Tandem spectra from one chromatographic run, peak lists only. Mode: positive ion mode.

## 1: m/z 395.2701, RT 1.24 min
105.0419: 24
117.0440: 15
131.0232: 18
143.0609: 17
205.0830: 19
233.0813: 19
353.2207: 18
393.2146: 19
393.2480: 16
395.2697: 100

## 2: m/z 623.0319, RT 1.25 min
331.9443: 11
393.9642: 21
413.9713: 12
415.9673: 12
455.9834: 18
475.9899: 19
477.9860: 32
540.0042: 90
558.0150: 30
623.0317: 100

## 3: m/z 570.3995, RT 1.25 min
100.0830: 25
121.0747: 4
146.0943: 100
147.0969: 9
149.1093: 5
195.1194: 8
552.3877: 57
553.3907: 20
554.3935: 4

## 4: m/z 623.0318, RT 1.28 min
331.9447: 12
393.9645: 20
413.9708: 12
415.9676: 13
455.9833: 18
475.9903: 19
477.9858: 33
540.0039: 87
558.0155: 31
623.0317: 100

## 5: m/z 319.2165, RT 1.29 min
109.0735: 39
119.0590: 38
121.0750: 51
145.0781: 41
147.0934: 49
171.0955: 38
173.1114: 36
199.1301: 39
255.1976: 100
273.2095: 52

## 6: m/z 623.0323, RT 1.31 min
331.9446: 12
393.9643: 21
413.9705: 15
415.9668: 14
455.9833: 19
475.9916: 21
477.9857: 37
540.0040: 91
558.0157: 30
623.0318: 100

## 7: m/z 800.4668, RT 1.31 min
114.0642: 20
142.0626: 100
199.1255: 40
333.1179: 19
383.2845: 29
418.1747: 77
531.2617: 26
782.4538: 61
783.4567: 30
800.4652: 64

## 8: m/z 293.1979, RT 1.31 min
95.0552: 37
105.0427: 36
107.0564: 27
109.0720: 26
119.0587: 32
149.0009: 28
205.0845: 42
215.0683: 100
216.0727: 26
233.0800: 97

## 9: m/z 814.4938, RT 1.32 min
128.0816: 28
156.0797: 100
182.0981: 28
213.1419: 32
243.1554: 48
441.2693: 35
469.2620: 22
572.3257: 23
796.4783: 22
814.4918: 99

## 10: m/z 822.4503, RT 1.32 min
553.2424: 5
554.2479: 2
640.4214: 2
668.3101: 10
669.3101: 4
700.4419: 4
760.4605: 5
761.4626: 2
820.4850: 14
822.4479: 100

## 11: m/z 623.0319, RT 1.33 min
393.9640: 20
413.9708: 14
415.9671: 12
455.9835: 18
475.9905: 21
477.9854: 34
540.0042: 89
541.0079: 10
558.0150: 28
623.0319: 100

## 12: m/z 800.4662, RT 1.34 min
114.0647: 24
142.0626: 100
199.1262: 41
333.1180: 23
383.2845: 35
418.1740: 83
531.2627: 31
782.4547: 68
783.4582: 37
800.4656: 64

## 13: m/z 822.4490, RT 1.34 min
553.2460: 6
554.2450: 3
640.4182: 2
668.3101: 12
669.3148: 4
670.3094: 2
700.4437: 3
760.4642: 3
820.4841: 9
822.4480: 100

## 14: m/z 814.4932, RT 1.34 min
128.0812: 34
156.0798: 88
182.0980: 23
213.1425: 33
243.1562: 44
418.1750: 22
441.2705: 40
469.2654: 27
796.4736: 24
814.4943: 100

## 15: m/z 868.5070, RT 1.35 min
238.1292: 1
351.2197: 1
572.3242: 1
721.4164: 3
753.4420: 2
754.4442: 1
836.4812: 8
837.4871: 4
866.4861: 3
868.5082: 100

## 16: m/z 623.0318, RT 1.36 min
331.9448: 12
393.9639: 20
413.9713: 13
415.9677: 13
455.9827: 19
475.9904: 21
477.9863: 33
540.0042: 87
558.0153: 27
623.0317: 100

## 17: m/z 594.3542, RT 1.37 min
114.1005: 87
128.1183: 100
131.0242: 22
158.0955: 33
168.0811: 14
210.1322: 8
306.1385: 20
325.1376: 9
592.3746: 10
594.3541: 11

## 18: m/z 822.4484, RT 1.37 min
553.2446: 5
554.2484: 2
640.4238: 2
668.3096: 10
669.3109: 4
670.3136: 2
700.4437: 3
760.4631: 3
820.4841: 7
822.4481: 100

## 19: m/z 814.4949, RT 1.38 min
128.0818: 30
156.0798: 91
182.0980: 22
213.1430: 31
243.1564: 50
418.1745: 22
441.2698: 35
469.2635: 27
796.4755: 23
814.4945: 100

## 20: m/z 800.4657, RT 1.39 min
114.0643: 27
142.0628: 100
199.1258: 34
333.1177: 24
383.2831: 33
418.1741: 72
531.2612: 28
782.4551: 59
783.4581: 31
800.4667: 59

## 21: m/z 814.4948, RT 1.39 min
100.0827: 21
128.0816: 24
156.0797: 81
213.1427: 29
243.1557: 40
441.2708: 38
469.2648: 22
572.3294: 24
796.4750: 26
814.4937: 100

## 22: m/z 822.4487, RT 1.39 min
553.2461: 6
554.2502: 2
668.3105: 10
669.3120: 5
670.3110: 1
700.4374: 3
701.4465: 1
760.4631: 3
820.4873: 7
822.4479: 100

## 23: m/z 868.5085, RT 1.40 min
572.3326: 1
721.4168: 2
722.4225: 1
753.4471: 2
754.4465: 1
836.4832: 9
837.4834: 4
838.4867: 1
866.4921: 2
868.5084: 100

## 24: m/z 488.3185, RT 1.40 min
114.1006: 100
115.1042: 9
160.1111: 13
488.3187: 38

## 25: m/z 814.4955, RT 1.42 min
128.0818: 25
156.0800: 87
213.1423: 28
243.1557: 49
418.1734: 22
441.2703: 44
469.2649: 25
572.3287: 22
796.4768: 22
814.4948: 100

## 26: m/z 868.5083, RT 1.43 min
572.3309: 1
721.4140: 2
722.4224: 1
753.4418: 2
754.4470: 1
836.4798: 8
837.4847: 4
838.4852: 1
866.4850: 1
868.5080: 100

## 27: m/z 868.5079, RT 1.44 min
540.3055: 1
572.3335: 1
721.4165: 3
722.4137: 1
753.4425: 2
754.4474: 1
836.4813: 9
837.4846: 4
866.4854: 1
868.5082: 100

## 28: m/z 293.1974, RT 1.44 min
91.0239: 17
95.0197: 15
95.0565: 17
129.0437: 13
131.0599: 15
133.0755: 13
147.0944: 13
217.1431: 13
245.0863: 15
293.2008: 100

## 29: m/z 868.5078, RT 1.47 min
572.3277: 1
721.4154: 2
722.4199: 1
753.4412: 2
754.4459: 1
836.4819: 10
837.4859: 4
838.4914: 1
866.4808: 1
868.5082: 100

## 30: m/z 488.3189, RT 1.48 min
100.0829: 47
114.1007: 100
115.1049: 10
146.0941: 5
160.1110: 9
162.0701: 6
488.3169: 53

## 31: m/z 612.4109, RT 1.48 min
100.0833: 25
146.0943: 100
147.0970: 11
173.1118: 6
261.1346: 7
389.2620: 6
534.3762: 23
535.3792: 8
594.3995: 30
595.4032: 11

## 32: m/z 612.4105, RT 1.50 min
100.0832: 27
146.0943: 100
147.0968: 11
153.0320: 5
159.0953: 7
261.1357: 6
534.3774: 21
535.3819: 7
594.3987: 26
595.4029: 11

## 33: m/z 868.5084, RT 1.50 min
572.3309: 1
721.4178: 3
722.4217: 1
753.4454: 3
754.4456: 1
836.4826: 9
837.4863: 4
838.4906: 1
866.4963: 2
868.5080: 100

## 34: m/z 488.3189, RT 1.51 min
100.0830: 100
101.0861: 9
114.1004: 64
115.1042: 4
146.0933: 8
160.1108: 5
488.3181: 56

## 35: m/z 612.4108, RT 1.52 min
100.0830: 29
146.0943: 100
147.0967: 12
159.0953: 6
261.1353: 7
371.2504: 5
534.3763: 20
535.3792: 7
594.3983: 26
595.4013: 10

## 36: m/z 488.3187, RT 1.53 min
100.0830: 100
101.0869: 9
114.1006: 28
146.0944: 9
488.3179: 43

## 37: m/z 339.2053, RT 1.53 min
95.0561: 14
111.9856: 38
135.0929: 21
145.0777: 15
165.0671: 22
181.0650: 18
237.0940: 100
238.1008: 19
238.2023: 30
256.2490: 17

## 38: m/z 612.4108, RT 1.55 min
100.0830: 28
146.0943: 100
147.0971: 10
159.0950: 5
173.1119: 5
261.1346: 6
534.3768: 20
535.3793: 7
594.3993: 24
595.4023: 9

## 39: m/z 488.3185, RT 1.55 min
100.0831: 100
101.0860: 7
114.1005: 12
146.0936: 7
488.3179: 32

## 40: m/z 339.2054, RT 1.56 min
105.0421: 7
111.9855: 8
117.0438: 8
119.0588: 8
165.0679: 8
177.0674: 10
237.0946: 100
238.0953: 7
238.2023: 16
256.2501: 9

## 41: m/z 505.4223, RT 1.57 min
95.0566: 15
109.0731: 11
137.1080: 12
145.0784: 17
162.0688: 13
279.2202: 12
349.3012: 13
487.4090: 22
503.2896: 13
505.4207: 100

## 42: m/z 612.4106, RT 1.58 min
100.0829: 30
146.0945: 100
147.0970: 9
159.0952: 5
261.1352: 7
371.2510: 5
534.3776: 19
535.3801: 7
594.3995: 25
595.4028: 11

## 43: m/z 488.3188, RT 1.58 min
100.0830: 100
101.0873: 6
114.1008: 5
146.0943: 7
488.3193: 35

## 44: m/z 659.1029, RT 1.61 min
222.0033: 11
380.1004: 7
424.0911: 38
425.0944: 7
426.0883: 13
623.1261: 100
624.1292: 29
625.1240: 43
626.1277: 9
659.1022: 34

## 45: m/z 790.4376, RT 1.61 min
441.2216: 4
501.2458: 5
526.2770: 10
586.2980: 100
587.3012: 34
588.3020: 6
712.4071: 4
772.4286: 5
790.4368: 33

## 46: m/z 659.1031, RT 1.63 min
222.0027: 12
380.1013: 6
424.0905: 42
425.0927: 9
426.0868: 13
623.1260: 100
624.1290: 30
625.1227: 39
626.1261: 8
659.1035: 30

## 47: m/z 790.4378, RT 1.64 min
441.2192: 5
466.2539: 4
501.2444: 5
526.2766: 9
586.2973: 100
587.3016: 36
588.3037: 7
712.4048: 4
772.4309: 5
790.4385: 33

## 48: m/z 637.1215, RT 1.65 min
121.0747: 5
182.0076: 70
183.0107: 6
200.0194: 100
201.0226: 11
438.0849: 7
637.1175: 5

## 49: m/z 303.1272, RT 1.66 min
77.0061: 4
105.0052: 100
105.0415: 51
106.0098: 9
147.0209: 30
213.1105: 5
225.0754: 51
226.0775: 7
255.1970: 6
303.1271: 16

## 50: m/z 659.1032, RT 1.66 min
222.0033: 9
380.0987: 5
424.0912: 40
425.0929: 8
426.0884: 14
623.1258: 100
624.1299: 32
625.1237: 40
626.1253: 9
659.1022: 34

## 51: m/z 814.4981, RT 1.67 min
128.0813: 27
156.0800: 87
182.0982: 26
186.0573: 31
213.1442: 33
243.1561: 52
418.1729: 58
441.2705: 50
469.2663: 27
814.4965: 100

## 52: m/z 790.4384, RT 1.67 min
366.2921: 4
441.2205: 4
501.2456: 5
526.2763: 12
586.2987: 100
587.3017: 30
588.3052: 7
772.4272: 4
790.4355: 34

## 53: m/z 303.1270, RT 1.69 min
77.0059: 4
105.0052: 100
105.0414: 49
106.0082: 7
106.0446: 5
147.0211: 28
213.1108: 5
225.0751: 47
226.0786: 7
303.1268: 18

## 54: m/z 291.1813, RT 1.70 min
91.0234: 42
95.0562: 43
105.0412: 46
121.0375: 40
133.0763: 41
145.0771: 40
147.0939: 34
151.0858: 41
215.0701: 44
291.1799: 100

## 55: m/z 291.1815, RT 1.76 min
95.0559: 16
109.0745: 12
121.0376: 11
121.0754: 12
131.0616: 11
133.0754: 11
145.0777: 14
149.0735: 11
175.0933: 12
291.1803: 100

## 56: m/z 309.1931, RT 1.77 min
81.0376: 9
95.0558: 12
168.1176: 12
233.1735: 9
235.1146: 67
250.2028: 54
251.2036: 14
268.2139: 100
269.2179: 12
293.2002: 20

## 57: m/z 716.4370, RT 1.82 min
395.2500: 27
480.3048: 100
481.3087: 35
511.3363: 21
540.3278: 25
596.3916: 85
597.3970: 32
656.4142: 39
657.4160: 17
716.4355: 62

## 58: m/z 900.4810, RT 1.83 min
239.0806: 12
247.0710: 13
257.0924: 29
275.1041: 46
307.1471: 15
325.1593: 45
326.1621: 10
343.1703: 55
344.1745: 11
900.4804: 100

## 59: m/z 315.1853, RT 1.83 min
145.0414: 7
147.0575: 7
171.0599: 14
187.0926: 100
188.0964: 15
199.0936: 16
209.1141: 6
213.1103: 17
227.1273: 9
315.1849: 12

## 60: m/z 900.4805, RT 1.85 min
229.0585: 14
239.0811: 10
247.0712: 18
257.0926: 22
275.1039: 42
307.1467: 16
325.1589: 45
343.1700: 55
344.1736: 11
900.4796: 100

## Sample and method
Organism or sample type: Moorena bouillonii
MS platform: impact HD
Sample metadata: material: cyanobacterial biomass; extract: dichloromethane-methanol (2:1); latitude and longitude as deposited: 13.44 N, 144.64 E; shrimp association: nonshrimp; setting: Guam
Dataset: Moorena bouillonii extracts
